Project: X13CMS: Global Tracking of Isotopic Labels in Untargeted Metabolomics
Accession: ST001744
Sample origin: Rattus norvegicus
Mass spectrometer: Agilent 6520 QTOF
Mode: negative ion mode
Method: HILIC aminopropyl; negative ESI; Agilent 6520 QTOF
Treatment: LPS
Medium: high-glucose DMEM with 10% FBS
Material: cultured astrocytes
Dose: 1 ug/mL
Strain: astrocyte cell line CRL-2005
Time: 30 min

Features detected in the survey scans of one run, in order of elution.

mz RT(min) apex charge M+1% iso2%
748.866 19.97 3.0e3 - - -
716.975 19.97 2.9e3 - - -
1000.948 19.97 2.6e3 - - -
263.978 19.97 2.4e3 - - -
1122.701 19.97 2.3e3 - - -
606.895 19.98 1.0e4 1 17 39
264.972 19.98 5.5e3 - - -
721.815 19.98 5.0e3 - - -
834.840 19.98 4.0e3 - - -
693.822 19.98 3.5e3 - - -
570.983 19.98 3.4e3 - - -
539.118 19.98 3.4e3 - - -
691.836 19.98 3.1e3 - - -
947.825 19.98 3.0e3 - - -
752.778 19.98 3.0e3 - - -
893.786 19.98 3.0e3 - - -
860.881 19.98 2.5e3 - - -
599.074 19.98 2.5e3 - - -
717.905 19.98 2.5e3 - - -
1118.859 19.98 2.3e3 - - -
803.886 19.98 2.2e3 - - -
772.948 20.00 7.8e3 - - -
888.865 20.00 7.2e3 - - -
890.861 20.00 7.2e3 - - -
724.796 20.00 6.0e3 - - -
666.835 20.00 5.1e3 - - -
770.946 20.00 4.6e3 1 47 -
1004.786 20.00 4.4e3 - - -
776.843 20.00 4.2e3 - - -
842.694 20.00 3.9e3 - - -
1056.913 20.00 3.7e3 - - -
805.841 20.00 3.5e3 - - -
723.802 20.00 3.5e3 - - -
1066.731 20.00 3.3e3 - - -
1000.956 20.00 2.7e3 - - -
944.846 20.00 2.6e3 - - -
1062.761 20.00 2.6e3 - - -
481.160 20.00 2.6e3 - - -
807.817 20.00 2.6e3 - - -
897.685 20.00 2.5e3 - - -
1060.887 20.00 2.5e3 - - -
940.996 20.00 2.4e3 - - -
382.885 20.00 2.3e3 - - -
780.771 20.01 1.1e4 - - -
602.899 20.01 9.5e3 1 22 -
1006.779 20.01 6.2e3 1 43 -
182.040 20.01 5.6e3 - - -
718.814 20.01 4.4e3 - - -
894.724 20.01 4.1e3 - - -
657.032 20.01 4.1e3 - - -
775.861 20.01 3.6e3 - - -
831.906 20.01 3.5e3 - - -
804.840 20.01 3.2e3 - - -
749.794 20.01 3.1e3 - - -
891.840 20.01 2.9e3 - - -
813.674 20.01 2.8e3 - - -
865.791 20.01 2.7e3 - - -
833.858 20.01 2.6e3 - - -
893.771 20.01 2.5e3 - - -
433.021 20.01 2.5e3 - - -
918.842 20.01 2.5e3 - - -
489.984 20.01 2.3e3 - - -
720.815 20.03 1.1e4 - - -
548.938 20.03 8.5e3 - - -
692.833 20.03 3.9e3 - - -
806.832 20.03 3.7e3 - - -
900.604 20.03 3.6e3 - - -
863.804 20.03 2.7e3 - - -
225.005 20.03 2.7e3 - - -
550.933 20.03 2.6e3 - - -
783.761 20.03 2.3e3 - - -
838.730 20.04 9.7e3 - - -
147.065 20.04 8.1e3 - - -
946.825 20.04 6.5e3 - - -
750.796 20.04 4.1e3 - - -
1064.738 20.04 3.6e3 - - -
1058.911 20.04 3.6e3 - - -
547.944 20.04 2.6e3 - - -
861.876 20.04 2.6e3 - - -
319.939 20.04 2.6e3 - - -
801.924 20.04 2.4e3 - - -
778.777 20.06 8.8e3 - - -
261.980 20.06 3.9e3 - - -
430.029 20.06 2.8e3 - - -
661.862 20.06 2.3e3 - - -
128.036 20.07 1.0e4 - - -
322.931 20.07 9.2e3 - - -
896.690 20.07 6.5e3 - - -
898.680 20.07 5.6e3 - - -
781.767 20.07 4.2e3 - - -
751.786 20.07 3.9e3 - - -
835.815 20.07 3.5e3 - - -
755.705 20.07 2.7e3 - - -
814.657 20.07 2.5e3 - - -
695.747 20.07 2.5e3 - - -
922.753 20.07 2.4e3 - - -
726.802 20.07 2.4e3 - - -
836.742 20.09 6.8e3 1 44 -
954.653 20.09 3.8e3 - - -
839.726 20.09 3.5e3 - - -
